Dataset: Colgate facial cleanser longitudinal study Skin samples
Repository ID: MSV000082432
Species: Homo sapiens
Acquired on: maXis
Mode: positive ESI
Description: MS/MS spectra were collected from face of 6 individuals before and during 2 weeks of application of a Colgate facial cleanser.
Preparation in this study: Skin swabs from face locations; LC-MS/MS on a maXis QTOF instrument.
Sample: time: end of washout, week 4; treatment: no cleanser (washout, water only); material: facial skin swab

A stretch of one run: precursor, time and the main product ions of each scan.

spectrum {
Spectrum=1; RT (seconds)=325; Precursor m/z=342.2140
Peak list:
mass 240.2304; ab 100
mass 340.1175; ab 82
mass 163.0784; ab 71
mass 95.0845; ab 66
mass 325.2021; ab 62
mass 217.1398; ab 57
mass 212.9843; ab 52
mass 175.1129; ab 47
mass 283.0298; ab 45
mass 234.1940; ab 44
mass 317.1656; ab 44
mass 147.0781; ab 43
mass 105.0300; ab 42
mass 109.0667; ab 42
}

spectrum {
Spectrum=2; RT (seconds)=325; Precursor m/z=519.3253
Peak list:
mass 519.3289; ab 100
mass 517.3195; ab 25
mass 517.2615; ab 11
mass 461.2791; ab 10
mass 177.0836; ab 9
mass 228.9905; ab 8
mass 343.2404; ab 8
mass 303.2362; ab 8
mass 189.1156; ab 7
mass 337.1035; ab 7
mass 377.2219; ab 7
mass 289.1683; ab 7
mass 163.1460; ab 7
mass 193.0885; ab 7
}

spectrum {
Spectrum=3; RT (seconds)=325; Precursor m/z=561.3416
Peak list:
mass 559.3235; ab 100
mass 447.2860; ab 44
mass 195.1012; ab 43
mass 190.1258; ab 42
mass 359.2165; ab 41
mass 559.2722; ab 40
mass 337.1125; ab 40
mass 445.2456; ab 39
mass 345.2176; ab 36
mass 463.2695; ab 33
mass 225.0044; ab 33
mass 191.0027; ab 32
mass 215.1414; ab 32
mass 227.0036; ab 31
}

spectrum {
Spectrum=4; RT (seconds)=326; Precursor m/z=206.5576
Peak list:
mass 105.0322; ab 100
mass 197.0094; ab 15
mass 194.9732; ab 10
mass 182.9792; ab 9
mass 198.0178; ab 9
mass 179.0035; ab 9
mass 177.0004; ab 9
mass 195.0151; ab 6
mass 160.9865; ab 5
mass 168.9910; ab 5
mass 106.0297; ab 4
mass 105.8595; ab 4
}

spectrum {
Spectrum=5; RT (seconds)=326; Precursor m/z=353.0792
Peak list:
mass 353.0757; ab 100
mass 219.1485; ab 24
mass 228.1256; ab 24
mass 171.1000; ab 23
mass 351.2083; ab 22
mass 167.1087; ab 21
mass 317.2917; ab 19
mass 103.0790; ab 19
mass 333.1738; ab 19
mass 181.1200; ab 18
mass 351.2773; ab 16
mass 283.0341; ab 16
mass 351.2442; ab 16
mass 96.0887; ab 15
}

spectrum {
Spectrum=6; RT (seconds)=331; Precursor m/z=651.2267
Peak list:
mass 337.1033; ab 100
mass 339.1970; ab 72
mass 649.3785; ab 31
mass 338.1003; ab 23
mass 522.2936; ab 13
mass 649.4719; ab 12
mass 335.1906; ab 12
mass 340.1981; ab 11
mass 277.1381; ab 10
mass 147.0864; ab 9
mass 447.3024; ab 9
mass 521.2922; ab 8
mass 339.2575; ab 8
mass 537.2806; ab 8
}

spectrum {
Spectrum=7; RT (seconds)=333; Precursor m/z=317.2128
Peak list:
mass 271.1715; ab 100
mass 317.2101; ab 75
mass 149.0607; ab 58
mass 285.1901; ab 34
mass 105.0317; ab 29
mass 281.2407; ab 22
mass 301.2234; ab 18
mass 263.2290; ab 18
mass 315.1507; ab 18
mass 109.0673; ab 16
mass 224.0641; ab 15
mass 163.1531; ab 15
mass 155.1054; ab 14
mass 273.1819; ab 14
}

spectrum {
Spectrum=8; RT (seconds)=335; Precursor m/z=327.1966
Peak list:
mass 125.0866; ab 100
mass 204.1164; ab 95
mass 173.1151; ab 92
mass 296.1124; ab 87
mass 311.2508; ab 82
mass 239.0578; ab 81
mass 325.2565; ab 81
mass 304.0098; ab 74
mass 268.9995; ab 73
mass 137.1309; ab 68
mass 179.1056; ab 68
mass 295.2081; ab 60
mass 293.2709; ab 59
mass 174.9837; ab 55
}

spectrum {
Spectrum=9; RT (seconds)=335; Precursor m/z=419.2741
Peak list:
mass 419.2778; ab 100
mass 417.2538; ab 22
mass 99.0405; ab 14
mass 319.1714; ab 12
mass 290.1126; ab 12
mass 165.1341; ab 11
mass 145.0490; ab 11
mass 402.2810; ab 10
mass 91.0538; ab 9
mass 135.1157; ab 9
mass 299.1544; ab 9
mass 265.1775; ab 9
mass 120.0696; ab 9
mass 249.1569; ab 8
}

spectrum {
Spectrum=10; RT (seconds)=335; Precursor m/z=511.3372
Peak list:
mass 511.3322; ab 100
mass 509.2790; ab 10
mass 509.3265; ab 10
mass 119.0858; ab 10
mass 191.0230; ab 9
mass 140.0054; ab 8
mass 299.1052; ab 8
mass 191.0736; ab 8
mass 123.0399; ab 8
mass 191.1296; ab 7
mass 235.1600; ab 7
mass 313.1895; ab 7
mass 389.2870; ab 7
mass 337.0196; ab 7
}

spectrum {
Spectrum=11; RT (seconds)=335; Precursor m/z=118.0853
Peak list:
mass 118.0854; ab 100
mass 98.9515; ab 20
}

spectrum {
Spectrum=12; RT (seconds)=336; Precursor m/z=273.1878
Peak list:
mass 257.2097; ab 100
mass 245.1955; ab 66
mass 95.0964; ab 65
mass 255.1749; ab 57
mass 256.2326; ab 52
mass 183.1687; ab 48
mass 95.0831; ab 40
mass 157.0892; ab 37
mass 99.0791; ab 31
mass 233.0813; ab 29
mass 201.1876; ab 25
mass 139.0746; ab 24
mass 219.1269; ab 24
mass 271.1850; ab 16
}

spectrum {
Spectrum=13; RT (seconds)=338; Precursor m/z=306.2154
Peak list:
mass 273.1969; ab 100
mass 243.2460; ab 26
mass 105.0677; ab 22
mass 287.1981; ab 22
mass 149.0882; ab 21
mass 260.2014; ab 21
mass 229.1897; ab 20
mass 270.1864; ab 20
mass 117.0696; ab 18
mass 213.1666; ab 17
mass 293.1573; ab 17
mass 301.0863; ab 17
mass 125.0877; ab 17
mass 269.1423; ab 16
}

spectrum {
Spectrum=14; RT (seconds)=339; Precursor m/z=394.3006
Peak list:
mass 110.0719; ab 100
mass 156.0725; ab 63
mass 379.2198; ab 62
mass 376.2965; ab 50
mass 100.0599; ab 46
mass 156.0930; ab 45
mass 307.1314; ab 45
mass 377.2673; ab 44
mass 355.1568; ab 42
mass 336.1703; ab 41
mass 109.0676; ab 38
mass 376.2555; ab 38
mass 111.0706; ab 37
mass 149.1281; ab 36
}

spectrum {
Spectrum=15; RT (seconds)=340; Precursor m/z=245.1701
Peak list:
mass 217.1381; ab 100
mass 97.0938; ab 14
mass 218.1431; ab 13
mass 125.0925; ab 11
mass 171.1304; ab 10
mass 135.0653; ab 9
mass 136.0689; ab 9
mass 199.1094; ab 8
mass 135.0835; ab 7
mass 126.1001; ab 7
mass 129.1205; ab 6
mass 227.1914; ab 5
mass 98.1029; ab 5
mass 171.1019; ab 5
}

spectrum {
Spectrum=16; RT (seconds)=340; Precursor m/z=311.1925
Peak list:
mass 293.2044; ab 100
mass 294.1996; ab 21
mass 109.0943; ab 15
mass 85.0959; ab 15
mass 99.0788; ab 8
mass 275.2096; ab 8
mass 100.1182; ab 7
mass 189.0969; ab 7
mass 268.2730; ab 7
mass 279.2273; ab 7
mass 250.1828; ab 7
mass 95.0802; ab 6
mass 283.1698; ab 6
mass 97.0909; ab 6
}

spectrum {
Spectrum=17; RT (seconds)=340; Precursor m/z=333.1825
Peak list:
mass 253.2076; ab 100
mass 333.1863; ab 48
mass 254.2036; ab 22
mass 97.1032; ab 13
mass 95.0793; ab 13
mass 148.0791; ab 12
mass 254.1734; ab 12
mass 331.1916; ab 12
mass 315.1812; ab 10
mass 149.0644; ab 10
mass 314.2545; ab 10
mass 297.2357; ab 9
mass 314.2965; ab 9
mass 102.0831; ab 9
}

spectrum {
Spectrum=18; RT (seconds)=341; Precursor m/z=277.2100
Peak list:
mass 81.0797; ab 100
mass 181.1060; ab 88
mass 135.1053; ab 87
mass 135.1281; ab 87
mass 177.1149; ab 81
mass 259.2316; ab 80
mass 149.1199; ab 70
mass 185.1167; ab 70
mass 261.1941; ab 70
mass 255.1456; ab 63
mass 121.0917; ab 60
mass 95.0976; ab 57
mass 179.1294; ab 57
mass 231.1759; ab 56
}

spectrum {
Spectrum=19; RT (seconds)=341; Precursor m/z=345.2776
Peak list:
mass 327.2483; ab 100
mass 327.2057; ab 73
mass 233.2382; ab 32
mass 225.1881; ab 30
mass 148.0637; ab 30
mass 99.0557; ab 29
mass 217.1739; ab 28
mass 201.1603; ab 25
mass 149.1314; ab 25
mass 304.1550; ab 23
mass 151.1050; ab 23
mass 159.1066; ab 23
mass 241.2482; ab 22
mass 127.1013; ab 21
}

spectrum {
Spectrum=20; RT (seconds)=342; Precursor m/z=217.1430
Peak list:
mass 191.1553; ab 100
mass 139.1112; ab 80
mass 105.0613; ab 63
mass 97.0798; ab 60
mass 124.9761; ab 48
mass 211.0529; ab 44
mass 121.0954; ab 43
mass 171.1425; ab 28
mass 95.0209; ab 21
mass 153.1102; ab 14
}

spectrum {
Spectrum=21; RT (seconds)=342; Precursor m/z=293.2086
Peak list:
mass 293.2042; ab 100
mass 193.1283; ab 19
mass 151.1050; ab 18
mass 291.1820; ab 14
mass 161.0873; ab 8
mass 193.1564; ab 8
mass 231.1838; ab 7
mass 173.0976; ab 7
mass 195.0955; ab 6
mass 214.1562; ab 6
mass 291.2271; ab 6
mass 95.0814; ab 5
mass 223.1077; ab 5
mass 263.2100; ab 5
}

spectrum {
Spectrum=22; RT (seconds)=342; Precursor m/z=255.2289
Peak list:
mass 237.2220; ab 100
mass 219.2121; ab 69
mass 255.2310; ab 50
mass 83.0824; ab 39
mass 108.0822; ab 36
mass 139.1009; ab 36
mass 191.1759; ab 33
mass 137.0846; ab 31
mass 129.0945; ab 29
mass 125.0992; ab 29
mass 237.1736; ab 27
mass 96.0971; ab 26
mass 153.1134; ab 23
mass 181.1472; ab 23
}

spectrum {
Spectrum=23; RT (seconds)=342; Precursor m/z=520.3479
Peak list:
mass 184.0664; ab 100
mass 520.3469; ab 86
mass 517.3088; ab 50
mass 517.3401; ab 42
mass 518.3535; ab 42
mass 185.0760; ab 40
mass 518.3011; ab 40
mass 125.0881; ab 39
mass 517.2554; ab 34
mass 267.1366; ab 32
mass 223.1307; ab 27
mass 237.1404; ab 25
mass 435.3146; ab 24
mass 162.1065; ab 21
}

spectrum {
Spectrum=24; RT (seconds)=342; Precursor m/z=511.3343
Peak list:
mass 267.1488; ab 100
mass 267.1662; ab 78
mass 209.1440; ab 37
mass 133.1062; ab 30
mass 197.1337; ab 30
mass 238.1599; ab 30
mass 307.0520; ab 29
mass 496.8259; ab 29
mass 127.1107; ab 28
mass 135.0771; ab 28
mass 143.1062; ab 28
mass 165.0461; ab 28
mass 193.1489; ab 28
mass 235.1613; ab 27
}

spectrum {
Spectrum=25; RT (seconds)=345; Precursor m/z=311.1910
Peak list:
mass 293.2093; ab 100
mass 93.0715; ab 33
mass 95.0555; ab 29
mass 295.2196; ab 27
mass 209.1377; ab 25
mass 291.2082; ab 24
mass 190.1150; ab 23
mass 150.1313; ab 21
mass 247.1977; ab 20
mass 175.1489; ab 19
mass 241.1049; ab 18
mass 123.0725; ab 18
mass 167.1106; ab 18
mass 183.0519; ab 17
}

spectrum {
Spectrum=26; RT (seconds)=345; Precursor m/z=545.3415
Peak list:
mass 545.3464; ab 100
mass 543.3096; ab 33
mass 430.2463; ab 30
mass 543.3662; ab 26
mass 542.3996; ab 24
mass 93.0821; ab 21
mass 277.1780; ab 21
mass 90.0563; ab 19
mass 83.0825; ab 19
mass 405.2734; ab 18
mass 424.3045; ab 18
mass 187.1373; ab 18
mass 321.2027; ab 18
mass 176.1388; ab 17
}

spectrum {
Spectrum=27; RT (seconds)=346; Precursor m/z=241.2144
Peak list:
mass 225.1858; ab 100
mass 97.0671; ab 59
mass 241.2134; ab 57
mass 139.1133; ab 51
mass 223.1402; ab 50
mass 190.1765; ab 45
mass 181.1529; ab 44
mass 165.0873; ab 36
mass 139.1359; ab 12
}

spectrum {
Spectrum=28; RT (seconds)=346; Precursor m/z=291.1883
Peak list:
mass 109.1071; ab 100
mass 223.1164; ab 94
mass 245.1765; ab 83
mass 192.0182; ab 77
mass 247.1027; ab 76
mass 259.2152; ab 76
mass 275.2289; ab 74
mass 189.1137; ab 71
mass 131.0845; ab 70
mass 251.1166; ab 56
mass 237.2280; ab 54
mass 191.1207; ab 53
mass 251.1565; ab 51
mass 256.2466; ab 51
}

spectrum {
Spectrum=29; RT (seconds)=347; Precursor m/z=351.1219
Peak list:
mass 349.2378; ab 100
mass 175.1109; ab 55
mass 91.0503; ab 36
mass 151.0679; ab 36
mass 187.1598; ab 31
mass 331.8559; ab 31
mass 327.1664; ab 30
mass 251.1264; ab 28
mass 295.1573; ab 26
mass 320.3030; ab 26
mass 334.3243; ab 26
mass 277.0790; ab 26
mass 299.2101; ab 25
mass 247.2216; ab 24
}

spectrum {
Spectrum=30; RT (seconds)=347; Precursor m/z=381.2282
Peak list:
mass 379.2459; ab 100
mass 356.1934; ab 63
mass 379.2195; ab 54
mass 269.0769; ab 44
mass 361.2468; ab 43
mass 361.2250; ab 42
mass 362.2231; ab 42
mass 295.2171; ab 40
mass 335.1608; ab 40
mass 282.1797; ab 39
mass 163.1141; ab 38
mass 345.1758; ab 38
mass 307.1897; ab 37
mass 363.1399; ab 36
}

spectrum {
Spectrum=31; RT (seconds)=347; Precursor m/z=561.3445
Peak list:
mass 561.3516; ab 100
mass 559.3420; ab 55
mass 559.3757; ab 28
mass 291.1972; ab 26
mass 445.2531; ab 24
mass 345.2090; ab 19
mass 321.2014; ab 18
mass 287.1726; ab 17
mass 243.1638; ab 16
mass 227.2013; ab 15
mass 506.3394; ab 15
mass 365.2322; ab 15
mass 166.0921; ab 14
mass 221.1161; ab 14
}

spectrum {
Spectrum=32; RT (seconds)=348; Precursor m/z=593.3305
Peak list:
mass 275.1266; ab 100
mass 591.3447; ab 59
mass 89.0601; ab 33
mass 173.0916; ab 30
mass 574.3702; ab 29
mass 351.1838; ab 27
mass 275.0875; ab 25
mass 377.2012; ab 24
mass 590.3802; ab 24
mass 161.1137; ab 23
mass 349.2406; ab 23
mass 590.4011; ab 23
mass 236.1238; ab 23
mass 277.1161; ab 22
}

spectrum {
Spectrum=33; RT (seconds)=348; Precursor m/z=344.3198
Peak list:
mass 344.3209; ab 100
mass 255.2347; ab 91
mass 256.2414; ab 14
mass 256.2149; ab 5
mass 240.2395; ab 4
mass 257.2445; ab 3
mass 283.2810; ab 3
mass 282.2786; ab 3
mass 163.0552; ab 2
mass 193.1758; ab 2
mass 135.1228; ab 2
mass 161.1511; ab 2
mass 243.0905; ab 2
mass 175.1467; ab 2
}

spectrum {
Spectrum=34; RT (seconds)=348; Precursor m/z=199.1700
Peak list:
mass 181.1558; ab 100
mass 163.1448; ab 83
mass 199.1729; ab 79
mass 139.1412; ab 24
mass 164.1440; ab 21
mass 97.1044; ab 19
mass 182.1586; ab 18
mass 121.0948; ab 18
mass 95.0944; ab 15
mass 171.1074; ab 14
mass 122.1037; ab 14
mass 115.1213; ab 11
mass 129.0861; ab 10
mass 107.0795; ab 9
}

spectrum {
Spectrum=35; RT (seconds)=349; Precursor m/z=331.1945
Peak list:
mass 331.1917; ab 100
mass 88.0750; ab 13
mass 101.0633; ab 12
mass 122.1098; ab 11
mass 217.1953; ab 11
mass 301.2456; ab 11
mass 149.0586; ab 10
mass 285.1818; ab 10
mass 237.1188; ab 10
mass 155.1076; ab 10
mass 219.2130; ab 9
mass 329.2026; ab 9
mass 123.1155; ab 9
mass 227.1748; ab 9
}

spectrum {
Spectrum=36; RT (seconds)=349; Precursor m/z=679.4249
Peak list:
mass 679.4304; ab 100
mass 677.4150; ab 39
mass 491.3200; ab 27
mass 331.1944; ab 18
mass 393.2583; ab 14
mass 333.1708; ab 12
mass 263.1678; ab 11
mass 323.2574; ab 11
mass 125.1030; ab 11
mass 365.2255; ab 11
mass 492.3198; ab 11
mass 201.1294; ab 11
mass 263.1184; ab 11
mass 247.1218; ab 11
}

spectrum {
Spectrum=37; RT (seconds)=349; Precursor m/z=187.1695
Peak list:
mass 187.1719; ab 100
mass 83.0871; ab 20
mass 74.9764; ab 17
mass 117.0898; ab 15
mass 181.9468; ab 15
mass 97.0677; ab 15
mass 151.1409; ab 14
mass 85.1015; ab 10
mass 109.0995; ab 10
mass 95.0821; ab 10
mass 146.9581; ab 8
mass 103.0749; ab 7
mass 159.1014; ab 3
mass 101.0362; ab 3
}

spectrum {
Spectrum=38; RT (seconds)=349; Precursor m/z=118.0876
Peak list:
mass 118.0858; ab 100
mass 118.1202; ab 20
}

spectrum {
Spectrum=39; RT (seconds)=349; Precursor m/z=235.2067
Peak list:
mass 217.2096; ab 100
mass 91.0527; ab 68
mass 95.0835; ab 55
mass 219.0929; ab 54
mass 189.1610; ab 50
mass 177.1577; ab 44
mass 221.0930; ab 39
mass 171.0689; ab 38
mass 194.0544; ab 18
}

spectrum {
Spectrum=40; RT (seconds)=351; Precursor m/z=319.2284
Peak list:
mass 287.2064; ab 100
mass 319.2317; ab 67
mass 289.2162; ab 12
mass 288.2047; ab 10
mass 279.1963; ab 9
mass 164.1478; ab 7
mass 203.1740; ab 6
mass 205.1936; ab 5
mass 317.2184; ab 5
mass 217.1440; ab 5
mass 109.0981; ab 5
mass 187.1451; ab 5
mass 147.1150; ab 5
mass 205.1177; ab 4
}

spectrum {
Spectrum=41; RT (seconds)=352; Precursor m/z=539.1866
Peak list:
mass 539.1935; ab 100
mass 279.2498; ab 24
mass 125.0966; ab 21
mass 277.2162; ab 17
mass 201.1272; ab 16
mass 226.1153; ab 16
mass 293.2203; ab 16
mass 321.2278; ab 16
mass 179.1011; ab 15
mass 349.2385; ab 15
mass 193.1500; ab 15
mass 199.1424; ab 14
mass 220.0894; ab 14
mass 109.0660; ab 14
}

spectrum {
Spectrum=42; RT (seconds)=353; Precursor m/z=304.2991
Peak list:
mass 91.0533; ab 100
mass 212.2458; ab 76
mass 213.2436; ab 33
mass 92.0660; ab 18
mass 193.0963; ab 18
mass 226.2112; ab 18
mass 243.1889; ab 17
mass 229.1723; ab 16
mass 207.2015; ab 16
mass 211.2205; ab 16
mass 132.0346; ab 15
mass 241.0784; ab 14
mass 173.1318; ab 13
mass 297.0729; ab 12
}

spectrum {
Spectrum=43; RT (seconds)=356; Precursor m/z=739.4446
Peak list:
mass 341.2631; ab 100
mass 341.2097; ab 55
mass 421.2217; ab 32
mass 342.2682; ab 16
mass 342.2151; ab 13
mass 422.2270; ab 9
mass 443.1949; ab 8
mass 343.2095; ab 4
mass 423.2202; ab 4
mass 343.2674; ab 2
}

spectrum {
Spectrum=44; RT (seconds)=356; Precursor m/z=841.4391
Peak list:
mass 443.2033; ab 100
mass 341.2647; ab 43
mass 761.4846; ab 31
mass 444.2053; ab 15
mass 342.2683; ab 10
mass 762.4918; ab 8
mass 763.5012; ab 6
mass 422.2336; ab 5
mass 443.3375; ab 4
mass 445.1923; ab 4
mass 445.2383; ab 4
mass 296.1540; ab 3
mass 423.2122; ab 3
mass 423.2314; ab 3
}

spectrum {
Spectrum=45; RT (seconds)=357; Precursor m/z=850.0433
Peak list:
mass 807.9978; ab 100
mass 850.0364; ab 34
mass 808.9968; ab 18
mass 563.9651; ab 10
mass 808.1386; ab 8
mass 471.9616; ab 7
mass 385.2885; ab 7
mass 675.9875; ab 7
mass 655.9942; ab 6
mass 451.9497; ab 5
mass 319.9434; ab 5
mass 227.9302; ab 5
mass 543.9435; ab 5
mass 247.9329; ab 4
}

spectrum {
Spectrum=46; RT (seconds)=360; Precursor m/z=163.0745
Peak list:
mass 163.0748; ab 100
mass 105.0319; ab 31
mass 106.0360; ab 4
}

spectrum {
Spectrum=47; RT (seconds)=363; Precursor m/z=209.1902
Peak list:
mass 209.1874; ab 100
mass 193.1693; ab 22
mass 139.1443; ab 17
mass 201.0197; ab 12
mass 99.0802; ab 11
mass 134.1008; ab 9
}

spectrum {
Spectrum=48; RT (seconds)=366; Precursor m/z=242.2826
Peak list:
mass 201.1864; ab 100
mass 105.0661; ab 31
mass 109.1000; ab 28
mass 165.0921; ab 25
mass 219.1943; ab 22
mass 106.0809; ab 22
mass 167.1251; ab 19
mass 85.0976; ab 16
mass 101.0629; ab 14
mass 226.1749; ab 13
mass 209.1885; ab 11
mass 202.1948; ab 10
mass 151.1494; ab 9
}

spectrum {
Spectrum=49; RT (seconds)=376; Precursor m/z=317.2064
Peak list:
mass 317.2037; ab 100
mass 235.1849; ab 20
mass 149.0468; ab 18
mass 109.0929; ab 15
mass 147.1046; ab 14
mass 241.2006; ab 13
mass 315.1740; ab 12
mass 151.0870; ab 11
mass 253.2191; ab 11
mass 91.0491; ab 11
mass 173.1309; ab 10
mass 244.1695; ab 10
mass 197.1203; ab 10
mass 197.1813; ab 10
}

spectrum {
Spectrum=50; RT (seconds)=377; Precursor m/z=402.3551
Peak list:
mass 402.3533; ab 100
mass 283.2576; ab 99
mass 400.3376; ab 76
mass 183.1684; ab 15
mass 85.0259; ab 13
mass 109.0988; ab 11
mass 297.2953; ab 11
mass 284.2592; ab 10
mass 285.2661; ab 9
mass 202.1937; ab 7
mass 193.0782; ab 6
mass 165.0876; ab 6
mass 383.2796; ab 6
mass 217.1386; ab 6
}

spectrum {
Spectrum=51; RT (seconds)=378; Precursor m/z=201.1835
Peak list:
mass 201.1826; ab 100
mass 103.0731; ab 19
mass 89.0583; ab 13
mass 117.0928; ab 7
mass 101.0565; ab 5
mass 104.0785; ab 3
mass 109.0950; ab 3
mass 83.0837; ab 3
mass 163.1525; ab 2
mass 85.0973; ab 2
mass 107.0818; ab 2
mass 85.0662; ab 2
mass 90.0521; ab 2
mass 97.0993; ab 2
}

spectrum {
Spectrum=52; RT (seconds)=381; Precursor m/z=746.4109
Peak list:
mass 649.4574; ab 100
mass 650.4601; ab 26
mass 651.4623; ab 11
mass 744.4585; ab 7
mass 743.4558; ab 6
mass 405.3017; ab 5
mass 729.4474; ab 4
mass 227.1917; ab 4
mass 697.4633; ab 4
mass 344.2002; ab 4
mass 704.4142; ab 4
mass 275.2226; ab 3
mass 419.2766; ab 3
mass 448.3483; ab 3
}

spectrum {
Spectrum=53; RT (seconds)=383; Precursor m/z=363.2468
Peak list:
mass 363.2437; ab 100
mass 285.2347; ab 7
mass 155.0745; ab 6
mass 185.0828; ab 6
mass 307.2567; ab 6
mass 109.0634; ab 5
mass 129.0558; ab 5
mass 217.1789; ab 5
mass 341.1504; ab 5
mass 203.1403; ab 5
mass 234.9957; ab 5
mass 177.0988; ab 4
mass 326.2336; ab 4
mass 204.1835; ab 4
}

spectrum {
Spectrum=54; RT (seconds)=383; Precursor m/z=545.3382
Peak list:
mass 545.3427; ab 100
mass 543.3408; ab 27
mass 163.0712; ab 23
mass 329.2096; ab 22
mass 163.1086; ab 18
mass 166.0864; ab 15
mass 197.0854; ab 15
mass 233.1074; ab 14
mass 487.3017; ab 13
mass 184.0760; ab 13
mass 217.1277; ab 13
mass 211.0752; ab 13
mass 442.2784; ab 13
mass 267.1639; ab 12
}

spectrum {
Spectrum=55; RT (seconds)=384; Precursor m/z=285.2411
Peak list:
mass 285.2369; ab 100
mass 283.2686; ab 32
mass 209.1888; ab 24
mass 267.2396; ab 22
mass 111.1133; ab 19
mass 150.0878; ab 18
mass 235.2047; ab 17
mass 265.2419; ab 16
mass 179.1452; ab 15
mass 181.1574; ab 15
mass 95.0745; ab 14
mass 129.0836; ab 14
mass 248.2152; ab 14
mass 171.1300; ab 13
}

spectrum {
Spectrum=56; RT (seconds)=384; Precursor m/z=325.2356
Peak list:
mass 293.2050; ab 100
mass 217.1939; ab 46
mass 167.1031; ab 42
mass 235.2056; ab 33
mass 91.0597; ab 30
mass 261.2131; ab 29
mass 263.2463; ab 25
mass 183.1370; ab 22
mass 95.0814; ab 22
mass 147.1280; ab 20
mass 179.1208; ab 19
mass 139.1166; ab 19
mass 111.0799; ab 18
mass 140.1174; ab 18
}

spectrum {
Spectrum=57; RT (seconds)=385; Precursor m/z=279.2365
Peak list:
mass 279.2327; ab 100
mass 219.2121; ab 23
mass 249.1829; ab 22
mass 195.1389; ab 18
mass 99.0768; ab 15
mass 93.0649; ab 13
mass 167.1062; ab 13
mass 196.1253; ab 11
mass 247.2010; ab 11
mass 215.1835; ab 10
mass 189.1510; ab 10
mass 91.0640; ab 10
mass 97.1141; ab 9
mass 113.0513; ab 9
}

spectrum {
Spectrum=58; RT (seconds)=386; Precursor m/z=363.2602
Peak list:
mass 363.2615; ab 100
mass 195.1364; ab 23
mass 361.2440; ab 22
mass 123.1178; ab 19
mass 95.0892; ab 19
mass 92.0574; ab 18
mass 277.2231; ab 17
mass 275.2061; ab 16
mass 361.3077; ab 16
mass 227.1779; ab 16
mass 282.1372; ab 15
mass 345.2444; ab 15
mass 171.0828; ab 14
mass 207.1788; ab 14
}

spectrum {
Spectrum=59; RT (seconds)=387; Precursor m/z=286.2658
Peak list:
mass 227.2056; ab 100
mass 95.0892; ab 88
mass 209.1959; ab 88
mass 109.1028; ab 85
mass 251.2464; ab 78
mass 268.2415; ab 78
mass 181.1659; ab 77
mass 100.1137; ab 68
mass 123.1233; ab 68
mass 269.2533; ab 68
mass 217.1967; ab 67
mass 211.1591; ab 65
mass 249.2294; ab 60
mass 198.0723; ab 58
}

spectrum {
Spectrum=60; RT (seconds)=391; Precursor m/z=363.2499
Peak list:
mass 363.2460; ab 100
mass 115.0878; ab 13
mass 127.0440; ab 10
mass 347.3139; ab 10
mass 165.1288; ab 10
mass 147.1287; ab 9
mass 173.0924; ab 9
mass 275.1671; ab 9
mass 213.0202; ab 8
mass 281.2366; ab 8
mass 195.1299; ab 8
mass 304.1193; ab 8
mass 126.0999; ab 8
mass 234.9930; ab 8
}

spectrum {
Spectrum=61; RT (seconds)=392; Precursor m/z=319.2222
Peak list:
mass 319.2201; ab 100
mass 285.2367; ab 5
mass 225.2077; ab 3
mass 211.2020; ab 3
mass 179.1111; ab 3
mass 261.1815; ab 2
mass 263.1545; ab 2
mass 253.0788; ab 2
mass 303.1827; ab 2
mass 245.2219; ab 2
mass 139.1039; ab 2
mass 229.2105; ab 2
mass 317.2494; ab 2
mass 143.0860; ab 2
}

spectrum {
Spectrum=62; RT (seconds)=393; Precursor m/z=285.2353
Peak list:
mass 95.0830; ab 100
mass 211.1986; ab 52
mass 251.1897; ab 33
mass 161.1481; ab 28
mass 235.2004; ab 25
mass 267.2189; ab 25
mass 225.2192; ab 24
mass 229.1939; ab 21
mass 135.1112; ab 20
mass 99.0432; ab 19
mass 125.0557; ab 19
mass 197.1321; ab 19
mass 229.2140; ab 18
mass 269.2514; ab 18
}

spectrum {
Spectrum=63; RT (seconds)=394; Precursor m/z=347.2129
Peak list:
mass 347.2086; ab 100
mass 345.2143; ab 15
mass 315.2286; ab 8
mass 95.0729; ab 7
mass 104.0301; ab 6
mass 293.2225; ab 6
mass 105.0162; ab 5
mass 121.0587; ab 5
mass 316.2238; ab 5
mass 201.1622; ab 5
mass 310.3089; ab 4
mass 249.1851; ab 4
mass 289.1302; ab 4
mass 345.0930; ab 4
}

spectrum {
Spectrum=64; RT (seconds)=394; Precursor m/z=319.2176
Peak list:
mass 319.2216; ab 100
mass 285.2427; ab 51
mass 303.2532; ab 36
mass 211.1845; ab 17
mass 211.2037; ab 12
mass 91.0550; ab 11
mass 287.2058; ab 10
mass 85.1035; ab 10
mass 179.0879; ab 9
mass 261.1037; ab 9
mass 251.1744; ab 9
mass 298.1286; ab 8
mass 297.1288; ab 8
mass 317.1808; ab 8
}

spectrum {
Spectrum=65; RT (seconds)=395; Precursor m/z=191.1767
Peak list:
mass 95.0849; ab 100
mass 117.0795; ab 69
mass 107.0796; ab 65
mass 121.1012; ab 57
mass 93.0629; ab 56
mass 122.1040; ab 56
mass 136.1024; ab 44
mass 163.1494; ab 40
mass 168.9297; ab 40
mass 121.1193; ab 16
}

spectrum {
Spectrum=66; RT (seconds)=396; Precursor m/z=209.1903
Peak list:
mass 209.1929; ab 100
mass 191.1870; ab 40
mass 81.0708; ab 8
mass 109.1110; ab 7
mass 93.0528; ab 7
mass 97.0472; ab 6
mass 93.0718; ab 6
mass 139.1210; ab 6
mass 192.1928; ab 6
mass 109.0898; ab 5
mass 198.1561; ab 5
mass 125.1005; ab 5
mass 149.0661; ab 5
mass 97.0831; ab 4
}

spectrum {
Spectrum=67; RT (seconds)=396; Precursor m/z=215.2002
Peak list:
mass 215.1978; ab 100
mass 103.0758; ab 15
mass 179.1848; ab 14
mass 145.9723; ab 12
mass 113.0977; ab 11
mass 158.0157; ab 11
mass 139.0000; ab 11
mass 139.1094; ab 10
mass 181.1677; ab 10
mass 205.0057; ab 10
mass 89.0551; ab 9
mass 173.1767; ab 9
mass 213.1705; ab 9
mass 203.1155; ab 3
}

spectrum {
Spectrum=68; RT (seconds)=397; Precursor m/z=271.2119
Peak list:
mass 209.1835; ab 100
mass 191.1721; ab 79
mass 243.1876; ab 22
mass 109.0961; ab 20
mass 95.0848; ab 14
mass 121.0953; ab 13
mass 210.1852; ab 12
mass 257.2005; ab 10
mass 253.2073; ab 9
mass 211.2010; ab 9
mass 258.2058; ab 8
mass 111.1125; ab 7
mass 227.1887; ab 7
mass 125.0905; ab 7
}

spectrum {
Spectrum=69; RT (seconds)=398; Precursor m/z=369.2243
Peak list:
mass 367.2856; ab 100
mass 327.0680; ab 99
mass 95.0894; ab 63
mass 367.2327; ab 59
mass 367.2598; ab 44
mass 299.0988; ab 42
mass 209.1565; ab 41
mass 99.0814; ab 41
mass 175.1574; ab 40
mass 183.0647; ab 40
mass 195.0977; ab 35
mass 311.1458; ab 35
mass 268.2741; ab 34
mass 189.0726; ab 33
}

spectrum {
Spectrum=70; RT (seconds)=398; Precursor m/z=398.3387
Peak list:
mass 309.2846; ab 100
mass 309.2521; ab 56
mass 310.2490; ab 15
mass 310.2895; ab 15
mass 178.1316; ab 4
mass 353.2802; ab 4
mass 90.0938; ab 4
mass 215.0736; ab 4
mass 396.1816; ab 4
mass 252.1530; ab 4
mass 98.0943; ab 3
mass 105.0745; ab 3
mass 126.0600; ab 3
mass 125.0309; ab 3
}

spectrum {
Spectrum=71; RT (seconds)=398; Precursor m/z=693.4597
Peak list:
mass 369.2515; ab 100
mass 691.4178; ab 68
mass 691.3440; ab 56
mass 349.1759; ab 48
mass 690.5465; ab 44
mass 690.4265; ab 43
mass 91.0499; ab 40
mass 211.1770; ab 38
mass 119.0325; ab 36
mass 337.1405; ab 36
mass 381.2182; ab 36
mass 142.9917; ab 33
mass 188.0871; ab 33
mass 291.2091; ab 33
}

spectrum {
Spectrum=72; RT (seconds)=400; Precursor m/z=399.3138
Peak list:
mass 399.3085; ab 100
mass 309.2728; ab 38
mass 310.2845; ab 12
mass 397.2292; ab 7
mass 310.2520; ab 5
mass 397.1964; ab 4
mass 380.3121; ab 4
mass 397.2803; ab 3
mass 95.0847; ab 3
mass 311.2910; ab 3
mass 381.2728; ab 3
mass 167.0898; ab 3
mass 211.0761; ab 3
mass 244.1376; ab 3
}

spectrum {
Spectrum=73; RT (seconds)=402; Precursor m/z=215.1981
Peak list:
mass 215.1995; ab 100
mass 103.0740; ab 28
mass 89.0612; ab 25
mass 118.0949; ab 16
mass 109.0967; ab 11
mass 197.0775; ab 10
mass 197.1546; ab 10
mass 173.1348; ab 9
mass 118.0708; ab 9
mass 145.0930; ab 8
mass 97.0644; ab 8
mass 121.0912; ab 7
mass 117.0866; ab 6
mass 201.1474; ab 6
}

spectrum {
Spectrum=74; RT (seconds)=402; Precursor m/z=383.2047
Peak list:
mass 107.0639; ab 100
mass 187.0249; ab 34
mass 324.3208; ab 26
mass 187.0065; ab 22
mass 89.0539; ab 9
mass 303.2858; ab 9
mass 303.2578; ab 9
mass 364.2827; ab 6
mass 108.0628; ab 5
mass 127.1428; ab 4
mass 304.2901; ab 4
mass 297.2856; ab 3
mass 113.1237; ab 3
mass 123.0761; ab 3
}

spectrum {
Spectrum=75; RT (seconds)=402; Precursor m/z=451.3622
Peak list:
mass 283.1413; ab 100
mass 451.3573; ab 98
mass 89.0526; ab 47
mass 133.0771; ab 41
mass 177.0928; ab 37
mass 257.2238; ab 36
mass 177.1139; ab 33
mass 99.1058; ab 18
mass 195.1045; ab 14
mass 178.0966; ab 14
mass 265.1420; ab 13
mass 169.1748; ab 13
mass 239.1239; ab 12
mass 213.1915; ab 12
}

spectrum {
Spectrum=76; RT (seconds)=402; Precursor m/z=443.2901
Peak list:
mass 303.2766; ab 100
mass 341.2822; ab 70
mass 307.1656; ab 66
mass 133.0916; ab 58
mass 250.1492; ab 50
mass 441.2742; ab 49
mass 129.0888; ab 48
mass 153.0877; ab 48
mass 193.1545; ab 48
mass 381.3162; ab 46
mass 193.1102; ab 46
mass 87.0444; ab 45
mass 89.0571; ab 44
mass 285.2591; ab 42
}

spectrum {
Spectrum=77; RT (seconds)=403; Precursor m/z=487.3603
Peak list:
mass 485.2585; ab 100
mass 485.3198; ab 60
mass 208.1338; ab 49
mass 327.2091; ab 48
mass 109.1039; ab 47
mass 154.0790; ab 47
mass 119.0818; ab 46
mass 194.1310; ab 46
mass 168.0482; ab 46
mass 253.1944; ab 46
mass 484.3201; ab 46
mass 99.1187; ab 45
mass 166.0377; ab 45
mass 377.2410; ab 45
}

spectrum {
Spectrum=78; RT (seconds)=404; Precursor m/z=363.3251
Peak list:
mass 195.1200; ab 100
mass 133.0878; ab 43
mass 177.1075; ab 40
mass 89.0500; ab 23
mass 169.1871; ab 22
mass 361.2342; ab 22
mass 89.0648; ab 17
mass 107.0766; ab 15
mass 151.0773; ab 13
mass 134.0980; ab 12
mass 113.1345; ab 12
mass 166.0911; ab 12
mass 196.1095; ab 11
mass 213.2070; ab 11
}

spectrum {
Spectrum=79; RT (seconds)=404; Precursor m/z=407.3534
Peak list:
mass 325.2765; ab 100
mass 325.2362; ab 91
mass 326.2535; ab 49
mass 89.0630; ab 47
mass 326.2866; ab 43
mass 239.1372; ab 38
mass 363.2928; ab 26
mass 133.0974; ab 25
mass 405.2228; ab 18
mass 225.1349; ab 17
mass 334.1754; ab 17
mass 161.1194; ab 17
mass 125.0864; ab 16
mass 239.1113; ab 16
}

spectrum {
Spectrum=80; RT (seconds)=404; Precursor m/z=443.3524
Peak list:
mass 441.2710; ab 100
mass 187.0228; ab 95
mass 293.2421; ab 79
mass 128.1166; ab 71
mass 107.0620; ab 70
mass 189.1372; ab 70
mass 441.4221; ab 61
mass 177.1048; ab 56
mass 233.2052; ab 56
mass 108.0691; ab 55
mass 263.1099; ab 55
mass 197.0844; ab 54
mass 259.0489; ab 52
mass 187.0950; ab 51
}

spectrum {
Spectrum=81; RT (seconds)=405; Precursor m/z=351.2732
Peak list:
mass 121.0905; ab 100
mass 91.0594; ab 93
mass 127.0639; ab 89
mass 202.9740; ab 85
mass 215.0070; ab 80
mass 321.1999; ab 75
mass 201.1457; ab 71
mass 349.2574; ab 71
mass 99.0830; ab 70
mass 245.2250; ab 67
mass 137.1414; ab 66
mass 179.0170; ab 66
mass 219.0531; ab 66
mass 98.0622; ab 61
}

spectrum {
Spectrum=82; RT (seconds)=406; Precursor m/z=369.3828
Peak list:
mass 324.3311; ab 100
mass 325.3362; ab 23
mass 325.3162; ab 19
mass 367.2905; ab 6
mass 367.2632; ab 5
mass 143.0626; ab 5
mass 328.2711; ab 5
mass 187.1978; ab 4
mass 195.1020; ab 4
mass 367.2021; ab 4
mass 109.1027; ab 4
mass 204.0002; ab 4
mass 240.2522; ab 4
mass 115.0799; ab 3
}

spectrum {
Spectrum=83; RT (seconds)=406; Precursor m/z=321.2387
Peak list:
mass 321.2359; ab 100
mass 145.0854; ab 39
mass 303.2100; ab 16
mass 109.0162; ab 9
mass 319.2070; ab 9
mass 264.1356; ab 7
mass 169.1274; ab 7
mass 247.1499; ab 7
mass 146.1028; ab 7
mass 133.0889; ab 7
mass 209.1126; ab 7
mass 303.0414; ab 7
mass 263.1935; ab 6
mass 291.1904; ab 6
}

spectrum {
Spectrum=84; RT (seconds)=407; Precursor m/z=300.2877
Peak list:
mass 300.2857; ab 100
mass 283.2663; ab 4
mass 282.2732; ab 4
mass 239.2299; ab 1
mass 284.2574; ab 1
mass 123.1193; ab 1
mass 95.0825; ab 1
mass 263.2239; ab 1
mass 161.1257; ab 1
mass 97.1029; ab 1
mass 281.2416; ab 1
mass 243.2238; ab 1
mass 235.2394; ab 1
mass 243.2469; ab 1
}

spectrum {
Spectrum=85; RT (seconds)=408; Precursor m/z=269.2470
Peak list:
mass 237.2251; ab 100
mass 269.2507; ab 100
mass 229.2161; ab 65
mass 237.2011; ab 56
mass 211.2250; ab 50
mass 109.1055; ab 39
mass 135.1078; ab 37
mass 219.2081; ab 35
mass 163.1593; ab 26
mass 139.1452; ab 25
mass 97.0968; ab 23
mass 247.1991; ab 22
mass 238.2025; ab 22
mass 149.1182; ab 20
}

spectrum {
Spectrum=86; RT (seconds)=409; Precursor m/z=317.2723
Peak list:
mass 299.2505; ab 100
mass 225.2150; ab 45
mass 300.2326; ab 18
mass 109.0956; ab 18
mass 300.2537; ab 17
mass 95.0861; ab 16
mass 207.1951; ab 14
mass 97.0951; ab 11
mass 226.2160; ab 10
mass 243.2290; ab 9
mass 111.1068; ab 9
mass 123.1210; ab 8
mass 207.2313; ab 7
mass 243.2504; ab 7
}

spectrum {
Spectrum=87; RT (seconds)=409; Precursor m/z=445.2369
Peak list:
mass 315.0904; ab 100
mass 389.1649; ab 94
mass 443.3283; ab 71
mass 347.3116; ab 64
mass 179.0682; ab 49
mass 259.0276; ab 39
mass 333.0991; ab 30
mass 343.1861; ab 26
mass 371.1495; ab 25
mass 287.0921; ab 22
mass 390.1685; ab 21
mass 343.1496; ab 21
mass 180.0762; ab 17
mass 369.2816; ab 15
}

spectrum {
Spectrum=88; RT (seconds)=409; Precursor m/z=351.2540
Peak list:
mass 225.2234; ab 100
mass 349.2179; ab 94
mass 227.2335; ab 89
mass 299.2404; ab 84
mass 112.0335; ab 75
mass 308.1378; ab 74
mass 100.9774; ab 70
mass 304.0828; ab 70
mass 219.0371; ab 69
mass 109.1020; ab 62
mass 238.0361; ab 60
mass 283.1959; ab 58
mass 173.1154; ab 57
mass 291.1916; ab 56
}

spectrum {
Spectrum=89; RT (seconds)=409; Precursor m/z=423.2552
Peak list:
mass 180.9875; ab 100
mass 237.0522; ab 31
mass 293.1124; ab 31
mass 367.1841; ab 25
mass 349.1744; ab 16
mass 311.1253; ab 15
mass 198.9987; ab 15
mass 162.9765; ab 8
mass 181.9872; ab 6
mass 134.9815; ab 5
mass 350.1873; ab 4
mass 152.9988; ab 3
mass 294.1315; ab 3
mass 368.2138; ab 3
}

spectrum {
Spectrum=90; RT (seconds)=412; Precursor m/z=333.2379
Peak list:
mass 333.2415; ab 100
mass 331.2400; ab 12
mass 308.8885; ab 9
mass 149.0602; ab 8
mass 311.1457; ab 8
mass 277.1235; ab 7
mass 293.1938; ab 6
mass 191.1480; ab 6
mass 331.2873; ab 6
mass 288.1933; ab 5
mass 293.1625; ab 5
mass 263.1628; ab 5
mass 313.1747; ab 5
mass 225.2364; ab 4
}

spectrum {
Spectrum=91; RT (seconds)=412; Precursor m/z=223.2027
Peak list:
mass 223.2054; ab 100
mass 205.1887; ab 16
mass 123.1159; ab 12
mass 109.0996; ab 11
mass 81.0569; ab 10
mass 126.1250; ab 8
mass 136.1183; ab 7
mass 207.0425; ab 7
mass 149.1422; ab 7
mass 201.9752; ab 7
mass 93.0675; ab 7
mass 153.0840; ab 6
mass 137.1303; ab 6
mass 167.1458; ab 6
}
